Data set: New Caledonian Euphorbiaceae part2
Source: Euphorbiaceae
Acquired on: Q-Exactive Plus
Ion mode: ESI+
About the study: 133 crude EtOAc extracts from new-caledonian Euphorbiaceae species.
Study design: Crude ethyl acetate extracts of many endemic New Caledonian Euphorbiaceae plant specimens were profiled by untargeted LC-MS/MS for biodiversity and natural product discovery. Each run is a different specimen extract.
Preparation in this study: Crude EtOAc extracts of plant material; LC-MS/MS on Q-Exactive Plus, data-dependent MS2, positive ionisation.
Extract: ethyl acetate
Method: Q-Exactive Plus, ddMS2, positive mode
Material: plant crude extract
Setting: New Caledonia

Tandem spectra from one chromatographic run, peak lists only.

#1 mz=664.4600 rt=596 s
497.2735[3.5] | 496.2698[44.6] | 495.2664[86.5] | 440.2071[43.2] | 439.2037[100.0] | 384.1442[16.6] | 383.1410[52.8] | 328.0811[3.1]
327.0782[14.7] | 57.0707[18.4]

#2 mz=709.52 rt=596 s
552.3325[8.3] | 551.3288[10.5] | 498.2755[4.3] | 497.2727[19.8] | 496.2698[65.5] | 495.2663[100.0] | 441.2102[9.3] | 440.2073[29.8]
439.2037[58.1] | 384.1444[6.8] | 383.1409[15.8] | 57.0707[7.6]

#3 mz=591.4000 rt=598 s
591.3970[100.0] | 535.3339[31.7] | 534.3368[42.7] | 479.2704[35.4] | 478.2742[60.6] | 477.2716[16.0] | 423.2057[24.5] | 422.2112[38.9]
421.2087[17.8] | 307.1663[19.2] | 306.1631[24.2] | 290.1402[20.2] | 289.1367[24.3] | 250.1006[16.9]

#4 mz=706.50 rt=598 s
706.5089[5.3] | 551.3282[11.5] | 496.2690[13.2] | 495.2654[100.0] | 440.2078[4.9] | 439.2028[50.2] | 383.1406[11.7] | 63.9487[4.9]
57.0706[6.0]

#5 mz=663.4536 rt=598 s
496.2702[11.3] | 495.2664[100.0] | 440.2071[10.9] | 439.2037[100.0] | 383.1413[45.3] | 327.0780[10.0] | 74.0970[3.3] | 57.0701[12.9]

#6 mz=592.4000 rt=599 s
592.3989[100.0] | 536.3348[27.4] | 535.3350[56.5] | 480.2725[33.5] | 479.2715[72.9] | 424.2095[18.0] | 423.2076[55.2] | 422.2130[16.3]
308.1612[15.6] | 307.1668[15.0] | 306.1637[18.6] | 291.1341[16.7] | 290.1400[16.6] | 289.1372[18.3]

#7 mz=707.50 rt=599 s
707.5024[11.6] | 552.3296[3.8] | 551.3301[10.8] | 497.2712[3.1] | 496.2693[45.1] | 495.2657[100.0] | 440.2071[21.1] | 439.2029[54.9]
384.1424[3.3] | 383.1415[16.0] | 64.0902[9.7] | 57.0707[7.3]

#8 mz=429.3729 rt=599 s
205.1223[14.2] | 191.1066[12.6] | 177.0910[13.0] | 175.1120[4.9] | 166.0943[4.7] | 165.0910[100.0] | 164.0832[9.7] | 163.1117[15.7]
149.0961[10.2] | 95.0860[6.2] | 85.1017[7.5] | 81.0703[6.4] | 71.0861[13.9] | 57.0706[16.9]

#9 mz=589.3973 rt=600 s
589.3965[100.0] | 534.3369[5.5] | 533.3341[35.5] | 478.2743[4.6] | 477.2714[48.5] | 421.2084[33.4] | 365.1454[7.2] | 309.0833[4.6]
306.1634[19.1] | 289.1364[17.7] | 250.1009[11.7] | 233.0735[4.7] | 231.0974[5.9] | 57.0704[3.8]

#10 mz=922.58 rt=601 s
854.5285[33.4] | 853.5255[27.9] | 844.5437[100.0] | 843.5404[81.5] | 826.5348[55.6] | 825.5314[48.1] | 560.2384[19.4] | 559.2338[29.9]
533.2547[25.3] | 532.2432[22.3] | 531.2393[37.5] | 515.2439[38.3] | 485.2334[24.5] | 473.2337[36.2]

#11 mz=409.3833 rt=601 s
231.2100[20.7] | 203.1793[20.3] | 163.1483[18.0] | 149.1324[30.8] | 137.1325[61.4] | 135.1168[30.6] | 133.1010[17.7] | 123.1169[36.3]
121.1013[40.6] | 109.1014[68.5] | 107.0858[28.9] | 95.0859[100.0] | 81.0704[51.8] | 69.0705[20.1]

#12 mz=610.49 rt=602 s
311.2938[9.8] | 217.1223[5.0] | 203.1063[6.8] | 181.1221[17.6] | 166.0944[11.1] | 165.0909[100.0] | 163.1115[6.1] | 145.1009[4.1]
135.1167[4.4] | 125.0598[3.5] | 111.0443[15.9] | 107.0857[3.4] | 95.0859[3.6] | 57.0705[3.5]

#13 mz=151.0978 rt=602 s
151.0976[100.0] | 134.0712[10.4] | 124.0870[18.5] | 122.0714[5.0] | 111.0794[77.6] | 110.0716[48.8] | 109.0765[14.6] | 97.0765[4.4]
84.0561[7.1] | 83.0609[9.1] | 69.0453[10.5] | 68.0501[10.3] | 67.0297[10.0] | 63.9541[4.9]

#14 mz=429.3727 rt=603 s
205.1220[11.2] | 191.1066[12.7] | 177.0909[11.9] | 175.1117[6.0] | 165.0909[100.0] | 164.0831[12.2] | 163.1116[13.2] | 149.0959[8.9]
95.0859[7.1] | 85.1017[7.3] | 81.0703[5.1] | 71.0861[13.7] | 69.0704[4.8] | 57.0706[17.2]

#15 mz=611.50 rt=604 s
311.2944[5.2] | 217.1222[15.7] | 203.1064[4.7] | 182.1256[3.6] | 181.1222[14.2] | 166.0943[23.8] | 165.0910[100.0] | 163.1118[3.5]
111.0443[8.6] | 71.0861[4.6] | 57.0706[4.3]

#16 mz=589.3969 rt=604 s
589.3967[100.0] | 534.3381[6.0] | 533.3347[31.7] | 478.2735[5.4] | 477.2713[48.4] | 421.2094[31.1] | 365.1463[5.6] | 309.0844[4.7]
306.1634[18.6] | 289.1367[21.2] | 250.1010[9.1] | 247.1806[4.6] | 233.0750[5.5] | 231.0990[4.9]

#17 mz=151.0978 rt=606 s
151.0977[100.0] | 134.0714[11.0] | 124.0871[16.4] | 111.0795[84.4] | 110.0836[6.6] | 110.0717[48.8] | 109.0765[14.0] | 84.0561[7.0]
83.0609[7.0] | 69.0453[8.0] | 68.0501[10.1] | 68.0331[5.6] | 67.0297[10.7] | 63.9553[6.4]

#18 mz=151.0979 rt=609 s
151.0977[100.0] | 134.0712[9.3] | 124.0870[15.4] | 111.0793[82.5] | 110.0716[46.3] | 109.0764[16.6] | 84.0561[7.7] | 83.0609[9.6]
82.0656[4.5] | 69.0453[11.5] | 68.0501[10.4] | 68.0331[5.2] | 67.0297[10.2] | 63.9549[5.2]

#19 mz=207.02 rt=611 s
179.0928[4.4] | 165.1133[4.5] | 148.0867[4.3] | 137.0821[17.2] | 133.9746[18.1] | 115.9642[100.0] | 95.0605[4.2]

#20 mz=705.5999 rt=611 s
705.6028[100.0] | 495.2652[4.0] | 472.6891[1.7] | 439.2008[2.8] | 308.2409[1.7] | 135.1170[1.9] | 121.1009[1.7] | 107.0859[2.3]
95.0858[2.5] | 91.0136[1.9] | 81.0702[2.8] | 69.0705[1.9] | 59.0608[2.1] | 58.0657[1.9]

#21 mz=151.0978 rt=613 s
151.0976[100.0] | 134.0712[10.7] | 124.0870[15.4] | 111.0793[84.4] | 110.0715[45.4] | 109.0764[14.6] | 84.0561[5.3] | 83.0608[7.7]
82.0655[5.2] | 69.0453[9.5] | 68.0500[9.4] | 68.0330[4.9] | 67.0297[11.4] | 63.8869[4.4]

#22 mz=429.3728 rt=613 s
219.1376[5.2] | 205.1223[13.7] | 191.1066[11.6] | 177.0908[12.5] | 165.0909[100.0] | 164.0832[13.5] | 163.1116[12.6] | 149.0959[9.2]
95.0859[6.7] | 85.1016[7.1] | 81.0704[6.0] | 71.0861[12.6] | 64.0357[5.2] | 57.0705[17.2]

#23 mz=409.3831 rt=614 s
231.2101[13.8] | 163.1479[21.5] | 149.1323[25.5] | 137.1323[69.5] | 135.1165[27.6] | 123.1169[38.1] | 121.1014[32.9] | 119.0856[14.1]
109.1014[67.4] | 107.0859[25.4] | 95.0858[100.0] | 83.0857[15.1] | 81.0704[62.2] | 69.0704[16.3]

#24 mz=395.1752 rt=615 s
395.1735[3.1] | 312.1193[3.5] | 311.1170[58.0] | 182.1541[15.8] | 159.1168[4.2] | 147.1167[4.2] | 145.1010[3.1] | 135.1169[3.4]
98.0968[100.0] | 95.0859[3.1] | 85.0654[3.5] | 81.0705[3.9] | 69.0705[3.5] | 57.0705[4.0]

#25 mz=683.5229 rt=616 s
683.5281[13.9] | 484.3475[12.3] | 483.3440[100.0] | 89.0600[7.4] | 81.0703[3.5]

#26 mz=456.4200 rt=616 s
456.4193[100.0] | 147.1168[4.6] | 135.1167[3.9] | 133.1010[3.9] | 109.1013[5.1] | 107.0857[4.9] | 95.0858[7.4] | 93.0702[5.8]
81.0703[24.9] | 71.0861[3.9] | 70.0657[4.6] | 69.0704[4.1] | 60.0450[14.6] | 57.0705[4.1]

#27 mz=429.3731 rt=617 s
205.1222[12.8] | 191.1065[11.4] | 177.0909[11.3] | 175.1116[6.1] | 165.0909[100.0] | 164.0830[13.1] | 163.1116[13.8] | 149.0960[9.1]
95.0859[7.9] | 85.1016[6.3] | 81.0704[6.5] | 71.0861[13.1] | 69.0704[6.1] | 57.0706[15.9]

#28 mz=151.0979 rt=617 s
151.0976[100.0] | 134.0712[13.2] | 124.0871[17.3] | 123.0805[5.7] | 111.0794[83.1] | 110.0716[49.6] | 109.0764[16.2] | 95.0859[5.2]
84.0561[7.2] | 83.0608[8.7] | 69.0453[9.4] | 68.0501[9.3] | 68.0331[4.7] | 67.0297[9.6]

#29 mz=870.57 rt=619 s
593.2753[57.2] | 592.2674[32.7] | 533.2544[100.0] | 532.2451[5.1] | 531.2388[5.8] | 519.2379[8.6] | 492.2518[4.0] | 461.2319[3.1]
460.2242[7.2] | 459.2171[17.1]

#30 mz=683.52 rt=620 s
484.3487[13.1] | 483.3438[100.0] | 89.0602[12.1] | 71.0861[3.7] | 57.0705[4.8]

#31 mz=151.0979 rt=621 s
151.0977[100.0] | 134.0713[12.3] | 124.0871[17.2] | 123.0919[4.1] | 111.0794[83.1] | 110.0835[6.6] | 110.0716[48.0] | 109.0765[14.4]
84.0561[6.9] | 83.0609[7.8] | 82.0657[4.6] | 69.0453[10.7] | 68.0501[10.5] | 67.0297[8.5]

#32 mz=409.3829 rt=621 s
191.1795[30.1] | 163.1481[26.0] | 161.1325[27.4] | 149.1324[40.2] | 147.1167[24.0] | 137.1325[63.2] | 135.1169[31.2] | 123.1170[40.8]
121.1013[38.3] | 109.1015[54.3] | 107.0858[28.1] | 95.0859[100.0] | 81.0704[57.9] | 69.0705[24.5]

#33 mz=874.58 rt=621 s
596.2844[15.5] | 595.2814[69.6] | 594.2772[82.1] | 593.2730[37.5] | 536.2644[18.4] | 535.2610[96.1] | 534.2578[100.0] | 533.2543[37.9]
521.2452[6.8] | 520.2407[5.5] | 462.2336[9.3] | 461.2267[18.1] | 460.2209[16.3] | 459.2175[7.1]

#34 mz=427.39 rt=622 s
179.1432[35.9] | 163.1483[24.9] | 161.1321[41.9] | 149.1325[35.4] | 147.1168[22.4] | 137.1325[80.6] | 135.1170[45.7] | 123.1170[33.4]
121.1013[38.1] | 109.1014[59.1] | 107.0858[39.2] | 95.0859[100.0] | 81.0704[72.1] | 63.9552[23.2]

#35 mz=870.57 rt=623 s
593.2758[57.1] | 592.2679[35.1] | 591.2596[3.8] | 577.2445[3.2] | 533.2548[100.0] | 532.2458[5.2] | 531.2393[7.2] | 519.2384[9.7]
492.2521[4.5] | 461.2322[3.6] | 460.2242[7.5] | 459.2176[18.7]

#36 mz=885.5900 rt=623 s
608.2877[17.8] | 607.2914[81.9] | 606.2833[22.7] | 549.2474[9.5] | 548.2393[6.5] | 547.2331[28.6] | 535.2739[15.0] | 534.2589[23.6]
533.2548[100.0] | 532.2474[5.5] | 519.2421[5.4] | 475.2046[5.5] | 460.2254[7.6] | 459.2185[14.9]

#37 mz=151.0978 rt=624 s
151.0977[100.0] | 134.0712[11.5] | 124.0870[17.7] | 122.0714[4.3] | 111.0794[83.9] | 110.0716[50.6] | 109.0764[15.3] | 84.0561[7.7]
83.0608[7.1] | 82.0655[4.2] | 69.0453[9.3] | 68.0501[9.7] | 68.0331[4.6] | 67.0297[11.1]

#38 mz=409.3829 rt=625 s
203.1794[25.5] | 191.1796[23.0] | 163.1481[25.5] | 161.1326[30.2] | 149.1326[37.9] | 147.1169[23.8] | 137.1325[63.3] | 135.1168[36.4]
123.1169[39.4] | 121.1015[39.2] | 109.1015[76.4] | 107.0860[30.0] | 95.0860[100.0] | 81.0705[57.8]

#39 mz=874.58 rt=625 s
596.2839[15.2] | 595.2810[64.6] | 594.2773[73.9] | 593.2727[33.5] | 592.2667[5.7] | 536.2640[19.1] | 535.2607[89.7] | 534.2575[100.0]
533.2542[33.4] | 521.2461[7.0] | 520.2398[5.1] | 462.2327[7.6] | 461.2253[14.7] | 460.2211[16.3]

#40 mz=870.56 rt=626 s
593.2756[56.2] | 592.2677[33.8] | 591.2592[3.9] | 533.2548[100.0] | 532.2449[5.6] | 531.2393[8.1] | 520.2444[3.1] | 519.2386[11.2]
492.2518[4.1] | 461.2315[4.0] | 460.2244[7.5] | 459.2175[18.2]

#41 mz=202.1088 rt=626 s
202.1087[20.8] | 179.0926[5.7] | 175.0976[5.9] | 162.0889[5.7] | 161.0822[100.0] | 134.0714[6.1] | 121.0640[4.9] | 120.0558[18.4]
119.0607[3.2] | 102.0917[3.5] | 93.0452[6.5] | 79.0295[4.9]

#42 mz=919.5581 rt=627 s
563.2654[74.2] | 549.2505[21.4] | 535.2641[43.8] | 531.2394[23.3] | 519.2795[60.3] | 518.2301[45.2] | 505.2618[22.1] | 504.2524[25.0]
503.2455[52.3] | 492.2496[23.6] | 491.2442[100.0] | 477.2716[54.9] | 475.2110[35.6] | 420.2308[20.9]

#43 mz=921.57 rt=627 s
564.2691[69.2] | 563.2643[39.8] | 536.2659[39.1] | 535.2760[35.4] | 520.2838[66.0] | 518.2291[35.1] | 506.2676[31.2] | 504.2495[42.3]
493.2523[32.2] | 492.2474[100.0] | 491.2434[73.8] | 478.2762[47.3] | 477.2734[35.1] | 311.2944[31.4]

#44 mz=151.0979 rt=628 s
151.0976[100.0] | 134.0712[12.2] | 124.0870[16.7] | 122.0717[3.9] | 111.0794[87.6] | 110.0716[50.8] | 109.0764[15.2] | 97.0764[4.5]
84.0561[7.6] | 83.0608[8.6] | 82.0656[4.3] | 69.0453[9.5] | 68.0501[8.9] | 67.0297[10.7]

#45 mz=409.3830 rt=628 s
229.1950[30.2] | 191.1792[16.1] | 163.1477[18.7] | 149.1321[24.3] | 137.1324[51.7] | 135.1168[31.9] | 123.1170[41.2] | 121.1013[29.0]
109.1014[92.7] | 107.0856[24.3] | 95.0859[100.0] | 81.0704[47.0] | 69.0704[17.0] | 64.0884[18.1]

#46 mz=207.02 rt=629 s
189.1136[3.5] | 184.0014[3.4] | 179.0930[5.0] | 165.1131[4.8] | 165.0771[3.2] | 161.0821[3.3] | 148.0869[3.9] | 137.0821[18.1]
133.9745[22.6] | 116.9721[3.9] | 115.9642[100.0] | 95.0607[3.8]

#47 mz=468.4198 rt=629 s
468.4203[25.1] | 152.1431[16.6] | 135.1167[19.1] | 123.1168[13.8] | 121.1012[18.7] | 109.1014[25.6] | 107.0857[29.1] | 96.0810[13.1]
95.0859[49.1] | 93.0704[22.1] | 84.0811[55.3] | 81.0703[100.0] | 69.0704[62.3] | 67.0548[17.7]

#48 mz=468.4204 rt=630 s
468.4204[20.2] | 152.1435[17.1] | 135.1168[15.8] | 123.1172[14.5] | 121.1014[18.1] | 109.1015[31.1] | 107.0859[28.8] | 95.0860[56.4]
93.0703[23.1] | 84.0813[58.5] | 81.0704[100.0] | 69.0705[66.1] | 67.0549[22.0] | 63.9471[17.3]

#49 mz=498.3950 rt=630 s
498.3956[55.6] | 480.3846[35.6] | 466.3681[26.4] | 274.2166[19.7] | 272.2371[24.3] | 204.1749[100.0] | 190.1586[15.9] | 133.1013[14.1]
121.1014[22.1] | 109.1014[17.1] | 107.0859[15.1] | 95.0861[17.4] | 81.0704[27.3] | 69.0706[22.8]

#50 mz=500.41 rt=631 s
500.4116[34.9] | 482.4002[28.2] | 205.1781[22.2] | 204.1753[60.5] | 150.1280[100.0] | 133.1016[27.6] | 109.1020[22.4] | 108.0813[44.6]
107.0862[31.1] | 105.0704[22.1] | 95.0861[28.5] | 93.0704[21.1] | 81.0706[39.8] | 69.0706[41.2]

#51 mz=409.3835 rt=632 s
229.1953[22.8] | 163.1484[19.9] | 161.1329[17.7] | 149.1326[35.5] | 137.1326[44.6] | 135.1171[28.4] | 123.1170[44.2] | 121.1014[30.0]
109.1016[88.5] | 107.0861[22.0] | 95.0860[100.0] | 83.0861[15.8] | 81.0705[52.5] | 69.0706[22.2]

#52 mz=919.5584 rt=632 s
651.2828[26.5] | 563.2657[61.0] | 549.2475[21.0] | 535.2371[36.3] | 521.2132[20.2] | 519.2717[34.1] | 518.2311[100.0] | 504.2520[25.2]
503.2454[56.7] | 491.2444[60.2] | 477.2629[28.9] | 475.2112[43.2] | 452.2204[24.6] | 420.2313[27.7]

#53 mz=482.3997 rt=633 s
482.3998[24.7] | 439.8427[14.2] | 138.0917[16.5] | 135.1165[14.6] | 124.0758[19.4] | 121.1015[21.4] | 109.1015[23.3] | 108.0812[16.0]
107.0860[34.7] | 95.0860[41.5] | 93.0702[29.2] | 81.0705[100.0] | 69.0705[59.4] | 67.0548[13.5]

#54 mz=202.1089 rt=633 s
202.1090[17.0] | 179.0929[6.7] | 175.0982[4.2] | 162.0874[5.3] | 161.0823[100.0] | 134.0717[5.9] | 121.0641[5.3] | 120.0559[16.6]
119.0604[3.5] | 102.0918[3.3] | 95.0606[3.0] | 93.0452[6.5] | 79.0297[6.6] | 63.9518[7.4]

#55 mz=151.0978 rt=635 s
151.0976[100.0] | 134.0712[11.0] | 124.0870[17.0] | 111.0793[78.5] | 110.0715[47.8] | 109.0764[14.4] | 97.0764[4.6] | 84.0561[7.1]
83.0608[9.0] | 82.0656[4.4] | 69.0453[11.6] | 68.0500[9.0] | 68.0330[5.0] | 67.0297[10.9]

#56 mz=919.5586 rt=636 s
659.2858[11.5] | 592.2627[8.8] | 591.2598[40.6] | 560.2379[8.5] | 559.2337[49.1] | 541.2225[8.2] | 532.2422[20.7] | 531.2386[100.0]
515.2437[30.9] | 513.2275[17.0] | 504.2496[17.8] | 503.2439[33.4] | 485.2334[24.0] | 476.2608[15.0]

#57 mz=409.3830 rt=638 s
314.8180[22.1] | 308.8060[37.0] | 203.1787[16.5] | 163.1481[18.4] | 149.1325[34.6] | 137.1325[56.2] | 135.1169[36.5] | 123.1171[46.7]
121.1016[30.8] | 109.1015[89.7] | 107.0859[26.1] | 95.0859[100.0] | 81.0704[58.5] | 69.0706[27.7]

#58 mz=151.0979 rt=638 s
151.0977[100.0] | 134.0713[11.4] | 124.0871[16.7] | 122.0715[4.0] | 111.0794[82.3] | 110.0716[49.9] | 109.0766[12.8] | 84.0562[7.3]
83.0609[9.2] | 82.0657[4.7] | 69.0453[9.9] | 68.0501[9.2] | 68.0331[5.2] | 67.0297[10.0]

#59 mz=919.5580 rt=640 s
659.2864[9.3] | 592.2642[7.8] | 591.2604[48.2] | 560.2380[9.2] | 559.2341[49.4] | 541.2226[7.9] | 532.2426[18.4] | 531.2394[100.0]
515.2444[28.1] | 513.2287[14.1] | 504.2505[17.6] | 503.2444[33.8] | 485.2341[21.6] | 476.2590[17.8]

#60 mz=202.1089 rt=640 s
202.1087[18.2] | 179.0929[6.0] | 175.0974[4.8] | 162.0890[5.4] | 161.0822[100.0] | 134.0713[6.0] | 121.0641[4.8] | 120.0558[20.1]
102.0917[3.2] | 93.0451[6.5] | 79.0296[5.1] | 63.9478[6.0]

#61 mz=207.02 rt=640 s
179.0929[3.1] | 161.0824[3.1] | 137.0820[14.9] | 133.9747[19.2] | 116.9720[3.1] | 115.9643[100.0] | 112.0872[3.1] | 110.0717[3.0]
95.0611[3.3]

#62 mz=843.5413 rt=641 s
566.2451[5.7] | 565.2439[34.2] | 537.2498[6.1] | 522.2599[5.7] | 521.2545[30.1] | 504.2465[16.5] | 503.2435[100.0] | 493.2643[3.1]
492.2126[5.0] | 491.2057[6.9] | 477.2637[5.3]

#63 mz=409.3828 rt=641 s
271.2419[25.0] | 203.1796[19.9] | 163.1482[22.4] | 149.1324[38.3] | 137.1323[66.3] | 135.1166[31.6] | 133.1013[19.3] | 123.1168[41.9]
121.1010[32.7] | 109.1013[74.5] | 107.0857[25.7] | 95.0858[100.0] | 81.0703[64.4] | 69.0705[18.6]

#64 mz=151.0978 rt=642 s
151.0976[100.0] | 134.0712[11.9] | 124.0870[15.3] | 111.0794[85.8] | 110.0834[6.6] | 110.0716[48.2] | 109.0764[15.5] | 97.0764[4.6]
84.0561[7.4] | 83.0608[9.4] | 82.0656[4.3] | 69.0453[9.7] | 68.0501[9.5] | 67.0297[8.6]

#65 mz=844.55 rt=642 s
566.2478[18.5] | 565.2439[26.4] | 538.2524[3.8] | 537.2495[5.4] | 522.2578[18.7] | 521.2549[28.6] | 505.2516[6.7] | 504.2474[64.0]
503.2439[100.0] | 492.2118[8.2] | 491.2049[7.3] | 477.2646[6.5] | 69.0705[3.6]

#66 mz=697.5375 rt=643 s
697.5280[7.7] | 335.1820[3.5] | 318.1750[8.9] | 317.1719[100.0] | 311.2935[13.6] | 239.1249[24.5] | 203.1043[4.8] | 95.0862[3.4]
81.0703[3.6]

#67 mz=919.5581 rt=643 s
832.5508[17.3] | 591.2598[50.8] | 559.2333[51.7] | 532.2413[21.0] | 531.2385[99.8] | 515.2448[29.6] | 513.2266[18.7] | 504.2487[37.9]
503.2439[100.0] | 501.2260[15.9] | 485.2321[21.4] | 477.2708[15.0] | 476.2612[24.7] | 465.2280[30.5]

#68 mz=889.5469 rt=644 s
611.2513[4.3] | 593.2388[15.7] | 562.2173[4.1] | 561.2126[20.0] | 551.2271[7.7] | 543.2029[4.2] | 534.2208[16.2] | 533.2180[100.0]
523.2392[4.7] | 517.2239[15.8] | 515.2043[4.2] | 505.2225[16.1] | 487.2130[15.2] | 69.0705[4.6]

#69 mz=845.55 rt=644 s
567.2495[9.6] | 566.2471[29.8] | 565.2440[13.7] | 538.2523[5.6] | 523.2604[9.3] | 522.2573[26.4] | 521.2542[14.6] | 505.2503[27.3]
504.2470[100.0] | 503.2434[54.5] | 493.2094[5.3] | 492.2102[8.3] | 478.2697[5.1] | 69.0705[4.7]

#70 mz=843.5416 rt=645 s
566.2473[7.2] | 565.2443[34.1] | 537.2502[6.2] | 522.2581[5.4] | 521.2545[29.1] | 504.2472[18.5] | 503.2438[100.0] | 493.2646[3.1]
492.2113[5.1] | 491.2069[8.6] | 477.2649[5.6]

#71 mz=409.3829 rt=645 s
271.2419[17.4] | 203.1790[21.3] | 163.1482[20.5] | 149.1325[43.4] | 147.1169[17.2] | 137.1326[47.3] | 135.1167[35.2] | 123.1169[45.6]
121.1013[37.2] | 109.1014[73.8] | 107.0859[30.7] | 95.0859[100.0] | 81.0704[50.1] | 69.0704[20.6]

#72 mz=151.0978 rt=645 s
151.0976[100.0] | 134.0713[11.2] | 124.0870[17.2] | 111.0794[86.1] | 110.0716[43.2] | 109.0764[13.8] | 97.0764[3.4] | 84.0561[6.5]
83.0609[7.6] | 82.0655[4.0] | 69.0453[9.0] | 68.0501[9.5] | 68.0330[5.4] | 67.0297[12.1]

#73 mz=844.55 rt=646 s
566.2472[19.2] | 565.2440[29.9] | 537.2498[6.2] | 522.2573[18.6] | 521.2545[30.5] | 505.2508[5.1] | 504.2470[58.0] | 503.2437[100.0]
492.2116[7.1] | 491.2050[7.4] | 477.2660[5.0] | 69.0705[3.8]

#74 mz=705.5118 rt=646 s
705.5096[100.0] | 404.2486[0.6] | 254.8351[0.6] | 228.9251[0.6] | 218.1848[0.6] | 128.0070[0.5] | 109.1015[0.8] | 107.0858[0.7]
93.0703[0.6] | 81.0704[1.2] | 68.0716[0.5] | 60.9014[0.6]

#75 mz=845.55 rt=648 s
567.2500[10.1] | 566.2474[32.0] | 565.2443[16.0] | 538.2530[5.9] | 523.2612[7.4] | 522.2579[27.7] | 521.2547[14.4] | 505.2505[26.9]
504.2472[100.0] | 503.2439[57.4] | 493.2055[4.3] | 492.2093[9.7] | 491.2055[4.1] | 478.2691[5.4]

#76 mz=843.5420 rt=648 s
566.2473[6.8] | 565.2448[32.2] | 537.2501[5.9] | 522.2587[5.7] | 521.2548[28.7] | 504.2476[17.3] | 503.2443[100.0] | 501.2278[3.1]
492.2112[5.6] | 491.2077[9.0] | 477.2658[5.1]

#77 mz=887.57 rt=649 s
887.5661[80.0] | 828.5487[35.1] | 827.5455[100.0] | 809.5371[19.5] | 593.2750[74.1] | 575.2658[36.6] | 534.2579[16.9] | 533.2548[67.3]
519.2377[25.6] | 515.2430[25.1] | 487.2495[19.6] | 473.2334[37.2] | 460.2212[19.6] | 459.2167[50.9]

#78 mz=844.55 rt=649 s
566.2479[17.7] | 565.2445[31.5] | 537.2499[6.7] | 522.2582[16.5] | 521.2547[27.9] | 505.2509[4.3] | 504.2474[54.9] | 503.2441[100.0]
492.2112[7.0] | 491.2063[8.2] | 478.2706[3.1] | 477.2662[6.0]

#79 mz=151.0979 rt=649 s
151.0977[100.0] | 134.0713[10.6] | 124.0871[17.3] | 111.0794[86.5] | 110.0716[47.5] | 109.0764[16.8] | 97.0766[4.0] | 95.0607[4.0]
84.0561[7.6] | 83.0609[8.4] | 82.0657[5.1] | 69.0453[11.0] | 68.0501[9.1] | 67.0297[7.8]

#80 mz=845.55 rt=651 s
567.2504[8.6] | 566.2474[28.0] | 565.2437[13.5] | 538.2534[5.6] | 523.2609[6.6] | 522.2576[27.5] | 521.2546[14.9] | 505.2506[25.1]
504.2472[100.0] | 503.2436[52.9] | 493.2083[5.2] | 492.2092[9.0] | 478.2669[4.8] | 69.0705[4.2]

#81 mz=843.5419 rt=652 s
566.2470[6.0] | 565.2446[31.7] | 537.2485[6.2] | 522.2573[5.6] | 521.2548[30.2] | 504.2474[17.9] | 503.2440[100.0] | 501.2272[3.2]
493.2653[3.0] | 492.2125[4.6] | 491.2069[8.3] | 477.2654[4.9]

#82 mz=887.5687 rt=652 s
887.5659[71.2] | 828.5491[31.3] | 827.5460[85.5] | 809.5391[24.0] | 593.2755[100.0] | 592.2667[26.8] | 575.2658[30.1] | 534.2578[18.7]
533.2543[90.0] | 515.2444[22.7] | 487.2501[19.3] | 473.2339[35.4] | 461.2321[18.3] | 459.2179[40.2]

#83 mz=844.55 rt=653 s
566.2482[17.9] | 565.2449[26.4] | 538.2526[3.6] | 537.2501[5.7] | 522.2581[16.1] | 521.2544[29.8] | 505.2510[5.1] | 504.2475[58.5]
503.2440[100.0] | 492.2120[7.9] | 491.2069[9.3] | 477.2645[6.7] | 69.0705[3.9]

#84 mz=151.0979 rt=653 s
151.0977[100.0] | 134.0711[12.0] | 124.0871[16.2] | 111.0794[85.1] | 110.0716[45.9] | 109.0765[14.1] | 97.0763[4.0] | 95.0608[3.9]
84.0561[7.1] | 83.0609[7.9] | 69.0453[9.4] | 68.0501[8.6] | 68.0331[3.6] | 67.0297[9.5]

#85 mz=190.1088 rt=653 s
190.1081[87.8] | 173.0819[27.1] | 163.0976[27.8] | 150.0902[40.0] | 149.0819[100.0] | 148.0867[78.4] | 122.0712[28.5] | 110.0716[19.9]
108.0558[19.3] | 107.0606[59.3] | 95.0607[12.5] | 80.0499[31.3] | 67.0295[26.3] | 66.0344[20.1]

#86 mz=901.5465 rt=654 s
605.2375[10.2] | 574.2172[5.0] | 573.2133[26.0] | 563.2271[5.8] | 562.2182[5.6] | 555.2018[7.2] | 546.2217[18.9] | 545.2179[100.0]
535.2333[6.2] | 529.2233[23.4] | 527.2094[5.8] | 518.2293[7.2] | 517.2227[26.2] | 499.2122[28.3]

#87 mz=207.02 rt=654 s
184.0014[3.2] | 179.0919[4.2] | 137.0821[16.1] | 133.9745[20.6] | 116.9720[3.9] | 115.9642[100.0] | 112.0873[4.0] | 95.0608[3.2]

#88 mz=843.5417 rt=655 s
566.2487[6.1] | 565.2452[31.6] | 537.2502[7.5] | 522.2591[5.2] | 521.2547[30.0] | 504.2474[19.5] | 503.2440[100.0] | 501.2273[3.6]
492.2125[5.6] | 491.2076[8.9] | 477.2689[4.4] | 69.0702[3.0]

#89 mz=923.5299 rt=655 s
645.2308[7.1] | 627.2242[5.6] | 601.2413[5.4] | 595.1945[21.3] | 586.2189[5.1] | 585.2094[6.5] | 569.2172[6.3] | 567.1982[3.7]
552.2081[16.8] | 551.2050[100.0]

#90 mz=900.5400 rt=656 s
605.2391[12.9] | 573.2130[27.5] | 563.2291[5.7] | 562.2182[5.4] | 561.2130[13.5] | 555.2024[7.8] | 545.2183[100.0] | 535.2352[6.0]
529.2235[22.3] | 527.2078[5.9] | 517.2233[34.5] | 501.2367[4.4] | 499.2128[23.3] | 473.1932[4.4]

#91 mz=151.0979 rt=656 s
151.0977[100.0] | 134.0713[11.1] | 124.0871[16.8] | 111.0795[80.0] | 110.0716[45.9] | 109.0766[14.1] | 95.0607[4.3] | 84.0562[6.8]
83.0609[8.4] | 82.0657[4.3] | 69.0454[10.0] | 68.0501[10.2] | 68.0332[6.3] | 67.0297[12.5]
